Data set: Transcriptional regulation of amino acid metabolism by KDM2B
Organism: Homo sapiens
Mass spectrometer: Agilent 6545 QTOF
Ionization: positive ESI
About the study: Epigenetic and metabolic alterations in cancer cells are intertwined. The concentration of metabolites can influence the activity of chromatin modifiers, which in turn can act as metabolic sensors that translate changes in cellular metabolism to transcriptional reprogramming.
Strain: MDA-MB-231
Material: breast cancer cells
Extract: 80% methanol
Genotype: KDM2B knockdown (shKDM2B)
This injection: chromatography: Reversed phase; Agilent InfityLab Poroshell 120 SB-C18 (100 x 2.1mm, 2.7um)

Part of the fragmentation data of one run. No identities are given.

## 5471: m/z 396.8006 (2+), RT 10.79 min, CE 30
m/e       abundance
58.066    62
69.071    51
70.313    47
96.081    41
113.108   43
114.092   999
140.144   66
208.180   43
209.166   132
226.191   118
228.161   79
322.249   117
339.272   48
340.264   40
341.243   67
387.798   132
435.331   100
436.324   66
452.355   78
453.343   100
454.333   55
548.415   106
549.405   61
565.442   59
566.427   151
679.511   82

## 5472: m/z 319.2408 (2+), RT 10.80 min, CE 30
m/e       abundance
57.071    218
58.066    245
59.050    52
83.050    46
97.065    49
113.060   41
115.075   48
123.117   169
140.144   315
169.618   73
202.643   999
203.145   214
254.172   57
258.705   511
259.207   123
338.231   155
507.343   42

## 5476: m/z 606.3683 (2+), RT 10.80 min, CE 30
m/e       abundance
87.044    214
89.060    999
111.044   146
133.086   667
136.062   183
180.280   71
188.666   75
197.078   76
197.438   85
283.173   126
629.230   105
817.067   84

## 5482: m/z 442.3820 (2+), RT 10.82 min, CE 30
m/e       abundance
124.112   91
140.144   999
141.147   84
386.324   51
493.367   102
494.366   61
605.478   53
632.495   208
633.489   92
744.615   216
745.618   110

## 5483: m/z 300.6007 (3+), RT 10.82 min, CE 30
m/e       abundance
71.685    44
89.060    60
123.117   55
133.087   57
140.144   999
141.147   80
255.170   54
283.178   46
315.764   43
371.824   90
459.362   76
477.364   67
478.364   43
491.384   146
589.495   46
603.505   105
604.518   46
619.509   40

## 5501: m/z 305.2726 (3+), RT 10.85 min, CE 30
m/e       abundance
70.419    95
111.117   54
140.144   999
141.147   72
223.665   47
239.680   78
378.830   123
473.373   116
491.386   101
505.401   166
506.402   57
603.505   101
617.527   202
618.530   88

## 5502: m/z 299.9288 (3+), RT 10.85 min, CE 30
m/e       abundance
89.060    44
123.117   60
133.087   60
140.144   999
141.147   116
255.170   64
323.763   45
379.818   67
507.377   430
508.375   123
603.505   51
619.498   266
620.504   74
646.509   64

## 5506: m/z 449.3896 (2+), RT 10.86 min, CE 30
m/e       abundance
140.144   999
141.147   80
393.327   46
449.390   47
507.378   156
508.376   43
619.501   83
646.513   289
647.511   109
758.645   296
759.637   133
785.648   42

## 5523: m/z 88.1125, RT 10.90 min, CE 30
m/e       abundance
56.050    41
70.066    999
72.999    116

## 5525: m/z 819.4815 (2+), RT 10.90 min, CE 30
m/e       abundance
129.102   321
171.113   107
179.612   99
183.150   999
200.139   149
201.123   113
211.145   655
219.135   249
270.179   114
280.165   127
298.175   377
327.205   142
411.257   118
415.225   140
429.269   644
430.276   126
469.316   160
582.392   113
669.822   113
710.468   151
911.529   226
1026.016  109
1098.672  132
1115.652  119
1136.547  111
1209.710  318
1210.668  132
1601.599  135

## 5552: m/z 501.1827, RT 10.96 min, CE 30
m/e       abundance
58.066    47
122.027   130
136.007   42
140.144   72
148.075   97
160.043   999
168.033   67
176.072   476
202.073   71
217.063   192
220.042   46
279.078   69
335.109   78

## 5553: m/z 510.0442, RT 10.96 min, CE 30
m/e       abundance
168.970   91
186.979   139
192.011   131
217.042   128
218.025   45
222.981   274
230.016   49
240.990   546
243.019   58
245.036   64
254.971   133
260.024   198
261.030   45
263.045   73
271.019   115
277.003   59
284.060   188
285.067   160
289.029   999
290.029   103
300.959   204
302.001   55
307.035   224
314.000   41
317.040   47
363.047   73

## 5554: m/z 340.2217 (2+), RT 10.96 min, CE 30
m/e       abundance
57.071    42
58.066    108
59.050    231
69.071    77
72.082    73
87.045    44
89.060    126
97.065    156
97.728    74
98.096    143
109.101   58
113.060   96
116.071   215
125.097   77
140.144   61
153.090   87
158.117   999
159.121   49
170.118   45
176.130   97
287.193   44
416.263   154

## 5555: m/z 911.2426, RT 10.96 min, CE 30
m/e       abundance
114.038   47
122.028   144
148.075   57
160.043   999
176.071   467
217.063   123
220.042   48
279.077   52
335.103   98

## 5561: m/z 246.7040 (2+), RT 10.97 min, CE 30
m/e       abundance
57.071    355
58.066    255
70.772    118
97.065    45
122.982   41
123.118   79
140.144   127
145.093   101
154.098   55
165.127   41
171.103   42
179.106   193
181.638   392
182.138   97
190.643   999
191.143   208
193.121   62
211.134   88
215.126   50
229.145   78
241.140   192
242.145   51
267.159   91
307.189   56
345.241   45
363.250   183
380.275   173
397.448   45

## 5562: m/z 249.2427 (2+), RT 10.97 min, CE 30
m/e       abundance
57.071    47
58.066    999
122.028   41
140.144   533
141.147   58
161.097   152
204.140   111
221.749   40
464.417   144

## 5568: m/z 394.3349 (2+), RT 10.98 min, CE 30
m/e       abundance
57.071    340
58.066    810
59.070    45
72.885    41
74.601    40
81.662    42
97.065    60
121.729   40
140.144   999
141.147   61
187.096   73
199.450   43
209.117   117
217.103   49
302.285   54
350.204   155
353.276   108
381.827   48
464.417   74
492.410   255
493.417   83
576.545   64
603.969   42
604.532   113
619.889   44
631.542   117
648.509   49

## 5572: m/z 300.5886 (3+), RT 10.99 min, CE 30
m/e       abundance
70.971    71
89.060    81
99.092    120
133.087   71
140.144   999
141.147   99
155.154   50
237.149   42
283.178   48
285.012   41
324.749   61
355.211   138
380.810   51
467.336   50
507.376   58
509.352   147
621.488   57

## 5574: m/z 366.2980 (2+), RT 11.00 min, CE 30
m/e       abundance
57.071    60
58.066    999
140.144   990
141.147   82
160.043   185
217.064   67
350.204   62
453.316   146
454.324   41
480.325   79
592.454   289
593.465   52

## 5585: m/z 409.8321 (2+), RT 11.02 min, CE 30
m/e       abundance
57.071    232
58.066    873
71.429    60
140.144   999
141.147   94
297.258   151
298.263   47
315.275   58
334.151   41
428.261   171
540.381   94
567.401   309
568.400   92
593.410   47
679.516   186
680.520   59
706.533   118
707.531   49

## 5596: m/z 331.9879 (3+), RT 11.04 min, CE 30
m/e       abundance
70.064    77
95.060    76
98.984    200
140.144   999
141.147   69
276.187   59
371.850   108
427.914   104
428.412   67
464.417   43
603.548   163
604.561   56
715.672   153
716.684   83
742.686   48

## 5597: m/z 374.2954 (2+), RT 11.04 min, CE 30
m/e       abundance
57.071    78
58.066    911
71.412    57
88.076    45
98.985    41
123.080   55
140.144   999
141.147   71
469.316   61
496.319   63
608.442   181

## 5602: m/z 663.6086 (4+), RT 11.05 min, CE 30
m/e       abundance
201.123   999
225.122   990
229.117   429
243.134   585
247.127   969
627.346   452
627.672   600
687.373   644
687.714   762
693.371   746
693.708   759
694.054   377
769.412   429
769.755   439
841.433   373
897.978   364
912.457   441
962.513   400
976.020   553
1019.038  406
1031.052  399
1040.060  337
1075.580  426
1140.123  430
1140.627  351
1153.635  379
1154.113  544
1154.639  388

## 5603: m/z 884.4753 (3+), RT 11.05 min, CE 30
m/e       abundance
201.123   350
215.103   208
225.122   484
229.118   207
243.134   373
247.131   401
693.704   290
694.049   215
769.741   216
770.082   209
841.424   244
911.965   214
912.456   302
1040.063  204
1075.090  290
1075.590  434
1089.104  252
1139.606  345
1140.115  517
1140.626  318
1153.635  655
1154.118  999
1154.638  592
1155.119  325
1260.677  260
1261.176  244
1465.837  315
1466.801  244

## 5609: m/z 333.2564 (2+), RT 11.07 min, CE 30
m/e       abundance
57.071    139
58.066    381
123.117   134
140.144   348
141.147   64
183.634   53
216.657   999
217.161   250
268.189   77
272.719   532
273.220   186
324.250   44
366.264   96
478.385   40

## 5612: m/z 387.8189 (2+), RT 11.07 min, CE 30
m/e       abundance
57.071    221
58.066    936
71.243    66
89.061    134
113.060   41
133.086   118
140.144   999
141.147   104
222.074   152
299.277   44
335.184   41
384.239   169
496.361   55
521.393   55
523.376   314
524.376   86
635.493   220
636.493   72
662.500   71

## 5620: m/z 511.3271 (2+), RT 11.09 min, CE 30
m/e       abundance
72.578    57
80.055    96
87.045    108
89.060    999
93.823    40
102.068   130
117.091   44
124.081   151
133.086   785
140.144   78
146.094   72
155.099   107
177.113   200
424.776   45
482.580   53

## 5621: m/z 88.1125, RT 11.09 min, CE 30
m/e       abundance
56.050    42
70.066    999
72.999    92

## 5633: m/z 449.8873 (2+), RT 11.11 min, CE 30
m/e       abundance
71.730    52
97.065    45
98.097    55
99.044    57
124.112   469
140.144   999
141.147   83
508.375   70
618.515   55
620.504   41
647.515   145
730.648   206
731.639   78
759.643   131
760.627   58
786.644   63
787.649   51

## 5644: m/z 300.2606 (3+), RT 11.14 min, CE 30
m/e       abundance
69.678    199
73.040    114
89.060    105
95.086    58
97.065    47
97.727    83
98.097    206
124.112   799
125.115   58
133.087   116
140.144   999
141.147   103
155.155   63
177.113   49
260.064   46
283.178   67
365.825   142
447.091   46
479.378   109
505.409   55
508.375   56
591.515   247
592.506   64
617.525   70
618.515   83
619.509   54
620.504   60
644.534   55

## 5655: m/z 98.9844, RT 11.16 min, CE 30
m/e       abundance
55.055    8
69.034    6
71.050    12
72.045    6
80.975    9
83.086    13
98.985    999

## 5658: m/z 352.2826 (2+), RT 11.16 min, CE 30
m/e       abundance
57.071    40
58.066    858
140.144   999
141.147   91
425.284   157
452.299   56
564.425   299
565.431   74

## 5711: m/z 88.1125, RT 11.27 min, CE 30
m/e       abundance
70.066    999
72.082    40
72.999    93

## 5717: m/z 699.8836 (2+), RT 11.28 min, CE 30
m/e       abundance
129.102   151
130.065   70
132.102   89
155.082   105
159.093   54
169.133   999
173.129   116
183.150   110
197.128   289
216.136   77
218.426   51
219.134   287
243.116   58
312.155   467
327.205   49
380.845   53
397.245   68
425.241   64
494.583   45
512.267   68
534.274   67
630.324   66
640.364   54
756.387   66
774.400   49
799.651   55
956.509   84
974.519   57

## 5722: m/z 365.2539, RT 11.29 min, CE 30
m/e       abundance
58.066    191
140.144   139
320.196   999
321.198   95

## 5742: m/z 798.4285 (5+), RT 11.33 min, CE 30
m/e       abundance
309.159   259
416.214   321
728.999   368
788.173   382
812.940   877
813.204   418
821.425   291
837.442   459
837.695   375
849.172   529
913.515   380
914.144   387
956.144   459
988.518   402
1013.568  543
1017.897  397
1031.209  357
1045.233  456
1051.220  685
1051.576  439
1073.585  458
1083.901  999
1084.240  617
1121.613  442
1121.934  432
1162.117  496
1311.171  392
1434.210  428

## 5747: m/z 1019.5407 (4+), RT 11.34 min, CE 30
m/e       abundance
416.213   999
530.250   301
947.508   320
955.500   328
955.834   293
969.772   412
970.033   448
988.193   265
988.510   459
1050.211  345
1050.568  314
1050.897  319
1083.261  306
1083.595  556
1083.901  279
1116.252  452
1116.614  315
1116.922  396
1153.932  272
1154.273  441
1154.602  516
1154.937  313
1260.329  261
1261.000  424
1293.034  348
1293.343  317
1433.232  288
1433.746  268

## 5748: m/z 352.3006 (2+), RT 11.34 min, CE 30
m/e       abundance
57.071    67
58.066    916
140.144   999
141.147   95
313.199   85
320.196   278
425.325   138
452.339   107
564.463   220
565.468   72

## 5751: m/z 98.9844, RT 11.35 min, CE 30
m/e       abundance
53.039    5
55.055    9
56.051    6
70.091    20
71.050    14
72.045    6
80.975    5
83.086    11
98.985    999

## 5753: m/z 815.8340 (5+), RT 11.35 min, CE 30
m/e       abundance
416.214   791
788.173   472
808.190   462
812.698   467
812.940   593
837.442   460
837.948   540
865.962   522
866.228   421
866.465   633
906.149   406
906.485   519
906.796   426
911.241   500
911.476   458
915.482   514
915.982   460
947.510   413
955.502   776
955.834   999
956.172   380
988.193   384
988.872   463
989.196   408
1007.505  424
1050.897  427
1083.258  379
1083.884  624

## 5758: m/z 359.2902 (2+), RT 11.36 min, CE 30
m/e       abundance
58.066    983
140.144   999
141.147   77
327.177   43
439.304   192
466.312   113
578.441   253
579.444   85

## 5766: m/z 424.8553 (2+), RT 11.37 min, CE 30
m/e       abundance
123.080   45
140.144   999
141.147   66
160.043   41
313.199   87
440.292   56
547.407   57
565.417   60
579.431   150
580.438   44
659.534   91
691.564   135
692.565   59
718.565   86

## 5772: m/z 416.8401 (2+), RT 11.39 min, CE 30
m/e       abundance
58.066    772
140.144   999
141.147   64
442.283   121
554.397   61
581.410   313
582.420   78
693.541   215
694.540   73
720.546   164
721.552   56

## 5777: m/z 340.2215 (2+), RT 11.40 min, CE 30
m/e       abundance
57.071    77
58.066    75
59.050    83
72.081    44
81.071    48
85.065    42
98.097    117
99.081    56
113.060   133
116.071   183
123.117   59
125.097   90
140.144   80
142.122   61
158.117   999
159.122   68
176.129   101
193.121   50
223.665   404
224.167   88
279.729   232
280.232   73

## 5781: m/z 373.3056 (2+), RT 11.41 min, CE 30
m/e       abundance
57.071    101
58.066    853
140.144   999
141.147   64
354.223   45
467.339   78
493.359   59
494.348   80
605.492   48
606.473   167
607.475   46

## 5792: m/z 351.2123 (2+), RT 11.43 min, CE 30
m/e       abundance
57.071    65
58.066    311
72.082    85
98.097    186
113.060   94
116.071   328
140.144   267
158.117   638
239.090   53
334.214   999
335.213   134
351.212   148
423.236   80
544.312   639
545.315   166
564.462   45
572.301   41

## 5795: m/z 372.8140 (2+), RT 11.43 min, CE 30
m/e       abundance
57.071    112
58.066    953
71.086    41
140.144   999
141.147   66
354.223   116
466.353   106
467.337   42
493.366   141
494.354   45
605.481   270
606.488   117

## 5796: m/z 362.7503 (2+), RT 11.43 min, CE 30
m/e       abundance
57.071    64
58.066    263
59.050    111
72.082    85
95.086    63
97.065    179
98.097    182
99.045    326
101.060   150
113.060   220
115.075   123
116.108   182
123.080   66
125.097   156
127.076   139
136.062   135
137.096   112
139.076   69
140.144   196
157.085   147
158.117   999
158.888   62
164.856   63
174.312   65
185.941   62
268.631   66
291.194   75
638.294   84

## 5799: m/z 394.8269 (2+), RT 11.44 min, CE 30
m/e       abundance
57.071    178
58.066    898
70.187    61
140.144   999
141.147   96
398.255   161
510.381   58
537.395   246
538.390   70
649.521   192
650.508   68
676.521   84

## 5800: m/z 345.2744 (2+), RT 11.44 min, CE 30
m/e       abundance
57.071    44
58.066    899
70.694    48
140.144   999
141.147   62
411.274   138
438.284   52
550.410   268
551.418   81

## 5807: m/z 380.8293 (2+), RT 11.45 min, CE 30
m/e       abundance
57.071    96
58.066    906
70.887    40
140.144   999
141.148   87
335.220   80
477.364   40
491.386   42
510.337   58
589.495   41
603.505   59
621.517   54
622.452   94
